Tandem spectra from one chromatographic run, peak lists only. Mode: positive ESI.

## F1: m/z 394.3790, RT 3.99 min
strong (>30%): 59.0627 394.3816
medium (5-30%): 195.1224 232.9816 377.3260
weak (<5%): 89.0637 116.9652 149.0225 177.1138 250.9989 292.9910 293.0027 293.0227

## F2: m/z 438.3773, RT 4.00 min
strong (>30%): 239.1467 421.3480 438.3753
medium (5-30%): 89.0599 133.0847 149.0211 177.1076 317.9996 421.2616
weak (<5%): 59.0629 177.1185 257.9675 403.2523 421.2935

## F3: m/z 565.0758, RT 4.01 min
strong (>30%): 371.0537
medium (5-30%): 195.0363 310.9958 329.0081 565.0798
weak (<5%): 116.9666 268.9427

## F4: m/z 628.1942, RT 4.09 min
strong (>30%): 355.0720 371.1012 628.1987
medium (5-30%): 223.0641 266.9980 281.0485 297.0827 341.0168 429.0908 445.1213 504.2219 522.2330 593.1553
weak (<5%): 474.2027

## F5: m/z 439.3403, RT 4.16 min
strong (>30%): 439.3358
medium (5-30%): 239.1485 240.1519 318.9772 422.3499
weak (<5%): 133.0894 161.1348 195.0406 214.9541 256.9623 259.0661 323.2260 381.2991 404.2468

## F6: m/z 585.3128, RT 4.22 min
strong (>30%): 195.0353
medium (5-30%): 116.9682 585.3068
weak (<5%): 371.2369 423.3002 479.2939 524.9894

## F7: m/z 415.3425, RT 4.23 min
strong (>30%): 221.0867 256.9616 303.0892 341.3008
medium (5-30%): 131.0706 151.1522 200.1459 232.9775 267.2726 297.0445 301.1402 329.2187 371.1429 398.2982

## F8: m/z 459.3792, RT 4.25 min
strong (>30%): 59.0619
medium (5-30%): 195.0303 325.2245 325.2372 338.9645 424.3367
weak (<5%): 347.1267

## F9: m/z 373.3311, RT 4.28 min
strong (>30%): 281.2808 355.3203 356.1070 373.3257
medium (5-30%): 59.0632 148.8843 245.2262 263.2397 269.0001 271.9280 271.9433 311.2867 311.3041 355.2888

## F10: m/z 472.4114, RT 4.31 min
strong (>30%): 59.0634 338.2451 370.2733 413.2632 413.2767
medium (5-30%): 103.0897 206.0106 315.1783 337.2504 352.2560 409.4117 437.3372 437.3520

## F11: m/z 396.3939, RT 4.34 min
strong (>30%): 149.0224 379.2115 396.3907
medium (5-30%): 59.0625 71.0880 101.0598 113.1329 249.0777 261.1497 379.2969
weak (<5%): 55.0568 57.0707 295.1983 361.1908

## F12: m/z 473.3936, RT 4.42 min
strong (>30%): 59.0626 195.0351 279.0941 473.3914
medium (5-30%): 237.0814
weak (<5%): 59.0850 116.9671 116.9729 390.9552 413.2831

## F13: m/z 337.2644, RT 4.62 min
strong (>30%): 279.0946
medium (5-30%): 59.0626 201.0429
weak (<5%): 126.0890

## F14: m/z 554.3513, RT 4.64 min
strong (>30%): 217.0174
medium (5-30%): 223.0604 355.0716 371.1005 554.3510
weak (<5%): 207.0332 360.3147 360.3297 429.0944 492.2138 519.2258 537.4406

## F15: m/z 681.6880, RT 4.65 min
strong (>30%): 344.3483
medium (5-30%): 343.3562 664.4534
weak (<5%): 552.3114 608.3849

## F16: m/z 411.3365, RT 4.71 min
strong (>30%): 217.0180 411.3348
medium (5-30%): 338.3390
weak (<5%): 149.0227 150.0272 217.1001 232.9799

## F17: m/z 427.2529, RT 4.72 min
strong (>30%): 427.2507
medium (5-30%): 164.9836 179.0002 194.9954 247.0650
weak (<5%): 81.0690 180.9807 217.0173 232.9788 261.0827 263.0589 265.0693 367.1856 392.2407

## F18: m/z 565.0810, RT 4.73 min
strong (>30%): 371.0546
medium (5-30%): 195.0342 310.9986 329.0074 565.0864
weak (<5%): 116.9702 268.9473

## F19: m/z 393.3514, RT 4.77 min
strong (>30%): 393.3539
medium (5-30%): 149.0239 150.0272
weak (<5%): 99.0628 115.0791 151.0285 167.0347 169.0279 195.0367 199.1222 292.9975 319.3192 375.3446 376.2675

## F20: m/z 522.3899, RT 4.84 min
strong (>30%): 350.3793 522.3915
medium (5-30%): 368.3920 504.3695 504.3891
weak (<5%): 155.0085 184.0698 479.3470

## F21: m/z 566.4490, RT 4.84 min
strong (>30%): 566.4512
medium (5-30%): 454.1255 510.1869
weak (<5%): 104.1078 184.0739 223.0519 224.0547 279.1152 280.1205 336.1773 414.3313 432.3435 453.1169 509.1821

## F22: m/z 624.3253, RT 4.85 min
strong (>30%): 511.1868 512.1940 568.2535
medium (5-30%): 223.0520 224.0560 272.2068 280.1111 281.1178 335.1698 336.1800 337.1814 455.1327 456.1255 567.2525

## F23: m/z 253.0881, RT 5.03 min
strong (>30%): 59.0628 116.9678 195.0355
medium (5-30%): 253.0891
weak (<5%): 88.9373 114.9526 134.9785 152.9888

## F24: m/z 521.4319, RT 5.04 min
strong (>30%): 59.0622 521.4307
medium (5-30%): 195.0363 361.1011 417.1590
weak (<5%): 115.0530 147.0197

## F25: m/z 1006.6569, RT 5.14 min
strong (>30%): 1006.6618
medium (5-30%): 599.3249 635.2476 653.2614 709.3218 765.3828 803.4285 821.4426
weak (<5%): 469.1918 487.1959 527.2980 691.3111 731.4188 747.3750

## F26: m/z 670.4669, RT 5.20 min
strong (>30%): 385.2938 501.3531 519.3694 653.4355 670.4620
medium (5-30%): 119.0854 129.0605 239.2374
weak (<5%): 109.0982 135.0857 221.2217 367.2964 519.4184

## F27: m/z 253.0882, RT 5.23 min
strong (>30%): 59.0630 116.9680 195.0367
medium (5-30%): 134.9783 253.0897
weak (<5%): 88.9368 114.9527 152.9890

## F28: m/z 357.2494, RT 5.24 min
strong (>30%): 162.9459 348.2449 357.2486
medium (5-30%): 59.0634 118.9196 222.0153 236.2404 240.0237 264.2649 284.2717
weak (<5%): 104.1122 184.0750 237.0135 338.9722

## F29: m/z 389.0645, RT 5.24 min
strong (>30%): 195.0360
medium (5-30%): 116.9682 371.0540 389.0658
weak (<5%): 134.9787

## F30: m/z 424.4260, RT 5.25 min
strong (>30%): 59.0628 364.1967 424.4259
medium (5-30%): 133.0902 149.0238 153.0043 230.2469 239.1504 389.1871 406.2578 407.2813 407.3338 407.3418
weak (<5%): 394.7386

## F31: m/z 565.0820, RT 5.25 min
strong (>30%): 195.0347 371.0542
medium (5-30%): 329.0074 565.0795
weak (<5%): 116.9691 268.9530 295.0085 310.9928 353.0380

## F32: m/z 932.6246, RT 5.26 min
strong (>30%): 259.1682 859.5203 915.5966 932.6217
medium (5-30%): 785.4508 803.4922 841.5080 841.5347 872.5138 873.4771 897.5869
weak (<5%): 184.0720 637.4004 915.5443

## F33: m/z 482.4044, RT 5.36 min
strong (>30%): 283.1761 482.4013
medium (5-30%): 89.0595 133.0860 177.1150 239.1510 441.3042 447.3882 465.3829
weak (<5%): 59.0628 225.0613 421.2300 465.3578 465.4042

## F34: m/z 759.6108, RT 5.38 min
strong (>30%): 701.5563
medium (5-30%): 184.0730

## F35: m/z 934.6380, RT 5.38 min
strong (>30%): 934.6374
medium (5-30%): 415.1744 471.2369 527.2982 581.2354 637.2971 675.3514 693.3601 731.4127 749.4229 805.4853
weak (<5%): 563.2250 619.2906 861.5504

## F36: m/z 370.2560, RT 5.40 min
strong (>30%): 370.2560
medium (5-30%): 162.9460 180.9579 222.0215 262.2533 353.3245 361.2519
weak (<5%): 104.1091 118.9193 136.9272 239.1432 264.2697 353.2714 355.2385

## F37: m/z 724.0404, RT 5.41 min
strong (>30%): 540.4732 541.4775 664.4670 665.4700
medium (5-30%): 724.0443
weak (<5%): 146.9828 500.4778 540.4401 665.4316

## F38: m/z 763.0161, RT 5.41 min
strong (>30%): 664.4752 723.5407 763.0241
medium (5-30%): 184.0730 500.4805 540.4669 704.5715 720.5284 732.0284
weak (<5%): 184.0679 680.4404

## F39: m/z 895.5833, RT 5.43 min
strong (>30%): 701.5557
medium (5-30%): 184.0732 895.5845

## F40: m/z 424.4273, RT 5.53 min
strong (>30%): 59.0629 424.4251
medium (5-30%): 133.0824 149.0239 239.1463 364.1945 364.2624 407.3423
weak (<5%): 59.0895 89.0605 134.9919 407.3173

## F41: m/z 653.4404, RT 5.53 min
strong (>30%): 119.0848 653.4348
weak (<5%): 59.0613 184.0763

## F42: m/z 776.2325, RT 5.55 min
strong (>30%): 355.0707 371.0998 776.2299
medium (5-30%): 184.0730 223.0629 266.9976 281.0497 297.0822 341.0163 429.0860 445.1194 503.1050 519.1354 741.1896

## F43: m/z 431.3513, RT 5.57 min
strong (>30%): 195.0361 237.0822
medium (5-30%): 116.9695 151.0731 165.0917 166.0928 167.0699 167.0898 176.1116 179.0660 207.1006 217.1232
weak (<5%): 164.1134 413.3490

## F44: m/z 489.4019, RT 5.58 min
strong (>30%): 489.4015
medium (5-30%): 59.0629 195.0300 195.0386 237.0814 431.3484
weak (<5%): 89.0633 116.9706 167.0750 237.0949 253.0877 295.1404 379.2689 392.3349

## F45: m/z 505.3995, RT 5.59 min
strong (>30%): 59.0629 505.4020
medium (5-30%): 311.1683 445.3632
weak (<5%): 165.0912

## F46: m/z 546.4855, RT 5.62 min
strong (>30%): 100.1131 511.4278 546.4789
medium (5-30%): 83.0882 449.3892
weak (<5%): 427.0057

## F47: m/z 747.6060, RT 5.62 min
strong (>30%): 184.0731 689.5605 747.5996
weak (<5%): 729.6058

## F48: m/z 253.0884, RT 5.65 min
strong (>30%): 59.0630 116.9684 195.0362
medium (5-30%): 134.9780 253.0885
weak (<5%): 114.9525 152.9892

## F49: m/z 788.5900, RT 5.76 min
strong (>30%): 730.5364 788.5977
medium (5-30%): 184.0729
weak (<5%): 594.4895

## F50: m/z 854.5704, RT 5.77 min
strong (>30%): 854.5675
medium (5-30%): 184.0730 577.5177
weak (<5%): 837.5470

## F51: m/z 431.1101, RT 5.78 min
strong (>30%): 195.0356 237.0832
medium (5-30%): 116.9680 165.0919 166.0937 167.0970
weak (<5%): 134.9783 163.1128 167.0756 177.0911 205.1207 221.1501 305.2406 413.3642

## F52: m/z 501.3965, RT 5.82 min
strong (>30%): 341.3023 483.3867
medium (5-30%): 117.0361 199.1117 409.3342 409.3530
weak (<5%): 95.0890 135.0499 427.3624 483.0323

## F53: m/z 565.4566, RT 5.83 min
strong (>30%): 371.0540
medium (5-30%): 195.0352 329.0050 565.4496
weak (<5%): 116.9695 268.9465 311.0017 353.0456 369.8604 489.3837 489.4011

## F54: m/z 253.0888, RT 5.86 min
strong (>30%): 59.0632 116.9683 195.0372
medium (5-30%): 253.0914
weak (<5%): 88.9371 114.9529 134.9785 152.9895

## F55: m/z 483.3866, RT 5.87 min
strong (>30%): 117.0383 483.3870
medium (5-30%): 199.1146 283.1729 284.1763 406.2356 409.3430 409.3664
weak (<5%): 133.0878 177.1105

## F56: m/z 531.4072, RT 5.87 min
strong (>30%): 531.4039
medium (5-30%): 59.0645 104.9987 195.0258 345.2093 426.9867 427.0071
weak (<5%): 97.1025 123.0114 237.0834

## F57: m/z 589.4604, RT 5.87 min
strong (>30%): 589.4595
medium (5-30%): 59.0621 395.0719
weak (<5%): 201.0376 426.9955

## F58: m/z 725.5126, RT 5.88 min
strong (>30%): 542.4899 666.4819

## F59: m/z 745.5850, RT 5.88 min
strong (>30%): 745.5789
medium (5-30%): 184.0724 542.4822
weak (<5%): 86.0989 666.4723 725.5381

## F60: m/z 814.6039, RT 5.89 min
strong (>30%): 756.5524
medium (5-30%): 184.0731 814.6039

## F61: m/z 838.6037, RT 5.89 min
strong (>30%): 780.5523
medium (5-30%): 184.0732 838.6047

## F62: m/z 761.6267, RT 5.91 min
strong (>30%): 184.0732 703.5719
medium (5-30%): 761.6238

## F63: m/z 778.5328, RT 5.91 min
strong (>30%): 778.5302
medium (5-30%): 595.4660 719.4601
weak (<5%): 146.9815 184.0741 355.0669 463.2177 573.4807 703.5569

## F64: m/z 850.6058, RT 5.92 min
strong (>30%): 792.5510
medium (5-30%): 184.0725 850.5959
weak (<5%): 703.5813 780.5434

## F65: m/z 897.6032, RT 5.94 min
strong (>30%): 703.5731
medium (5-30%): 184.0735 897.6017

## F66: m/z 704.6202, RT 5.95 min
strong (>30%): 184.0729 185.0757
medium (5-30%): 125.0001 686.5638 702.3146
weak (<5%): 86.0976

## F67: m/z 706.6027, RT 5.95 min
strong (>30%): 184.0730 185.0759 186.0775
medium (5-30%): 688.5762
weak (<5%): 125.0003 187.0802

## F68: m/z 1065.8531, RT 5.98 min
strong (>30%): 703.5718 725.5576 1065.8427
medium (5-30%): 184.0722 666.4850
weak (<5%): 704.5800

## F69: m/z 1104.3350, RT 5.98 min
strong (>30%): 703.5755 725.5573 726.5558 1104.3464
medium (5-30%): 184.0732 666.4830 667.4818 704.5653 778.5429 802.5099 802.5330
weak (<5%): 619.4596 727.5656 780.5319

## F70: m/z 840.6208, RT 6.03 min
strong (>30%): 782.5652
medium (5-30%): 184.0737 840.6177

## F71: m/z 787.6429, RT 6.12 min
strong (>30%): 729.5886
medium (5-30%): 184.0736
weak (<5%): 727.5629

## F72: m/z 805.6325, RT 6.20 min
strong (>30%): 184.0734
medium (5-30%): 621.4879 622.4862 746.4768 782.5671
weak (<5%): 146.9819 600.5059 645.4850 745.4685 747.5599 769.4794 783.5719 787.6118 803.0320

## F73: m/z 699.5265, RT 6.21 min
strong (>30%): 682.4738
medium (5-30%): 119.0857 120.0894
weak (<5%): 414.3307 548.3976 562.3782

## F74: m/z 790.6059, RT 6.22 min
strong (>30%): 732.5523
medium (5-30%): 184.0728 369.3511

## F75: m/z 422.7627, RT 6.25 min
strong (>30%): 367.1939
medium (5-30%): 419.2522 422.7639
weak (<5%): 86.0999 125.0011 163.0160 295.1947 368.1940

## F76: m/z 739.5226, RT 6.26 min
strong (>30%): 556.5027 680.4966
medium (5-30%): 59.0629
weak (<5%): 598.4987

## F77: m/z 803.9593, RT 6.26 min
strong (>30%): 184.0736 782.5684 783.5708
medium (5-30%): 784.5723
weak (<5%): 185.0759 621.4837 745.4709

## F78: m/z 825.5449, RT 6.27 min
strong (>30%): 767.5682 825.5397
medium (5-30%): 184.0736 478.3197 623.4963 767.5952 806.5319 821.5132
weak (<5%): 697.4114 806.5628

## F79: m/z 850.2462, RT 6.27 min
strong (>30%): 355.0727 371.0970 850.2497
medium (5-30%): 223.0613 266.9980 281.0482 341.0175 429.0908 445.1215 503.1091 519.1307 815.2024
weak (<5%): 221.0849 815.2576

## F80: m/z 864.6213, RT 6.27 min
strong (>30%): 806.5667
medium (5-30%): 184.0736 864.6204

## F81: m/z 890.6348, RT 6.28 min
strong (>30%): 832.5812
medium (5-30%): 184.0737 890.6329

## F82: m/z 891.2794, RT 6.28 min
strong (>30%): 833.5889
medium (5-30%): 184.0739 832.5759 832.6167

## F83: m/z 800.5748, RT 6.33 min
strong (>30%): 800.5771
medium (5-30%): 184.0728 782.5660 783.5607
weak (<5%): 125.0002 478.3281 496.3384 742.5640 759.5508 781.5454 783.5903 784.5665 796.5381 797.9899

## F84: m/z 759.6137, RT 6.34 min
strong (>30%): 184.0733 185.0757
medium (5-30%): 125.0002 184.8505 184.9632 497.3419 757.1340
weak (<5%): 86.0979 184.8663 496.3379 503.3303 576.5047

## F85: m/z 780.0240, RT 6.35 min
strong (>30%): 184.0735 758.5687 759.5712 760.5738
medium (5-30%): 185.0767 597.4866 721.4755

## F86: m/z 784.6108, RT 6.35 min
strong (>30%): 184.0731 185.0764
medium (5-30%): 186.0779 782.0464
weak (<5%): 125.0001

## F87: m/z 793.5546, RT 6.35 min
strong (>30%): 184.0732 758.5735 759.5714 760.5740 782.5689
medium (5-30%): 185.0777 745.4682 761.5795 780.5516 783.5571 783.5899 784.5773 785.5679 786.5612

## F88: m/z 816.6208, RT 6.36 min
strong (>30%): 758.5679
medium (5-30%): 184.0737 816.6198

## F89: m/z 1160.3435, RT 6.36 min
strong (>30%): 758.5681 780.5511 804.5458 1160.3416
medium (5-30%): 184.0745 721.4684 745.4806 781.5622 782.5641
weak (<5%): 575.4999 597.4866 759.5624 780.4892

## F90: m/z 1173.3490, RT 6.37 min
strong (>30%): 758.5705 780.5519 782.5693 804.5555 806.5625 1173.3512
medium (5-30%): 184.0733 759.5722 760.5685 781.5531 783.5660 805.5606 808.5864 830.5667

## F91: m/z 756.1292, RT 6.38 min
strong (>30%): 184.0731
weak (<5%): 86.0977 185.0784 731.6000 733.5635

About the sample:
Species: Homo sapiens
Method: positive mode QTOF
Material: fasted plasma
Clinical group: healthy control
Title: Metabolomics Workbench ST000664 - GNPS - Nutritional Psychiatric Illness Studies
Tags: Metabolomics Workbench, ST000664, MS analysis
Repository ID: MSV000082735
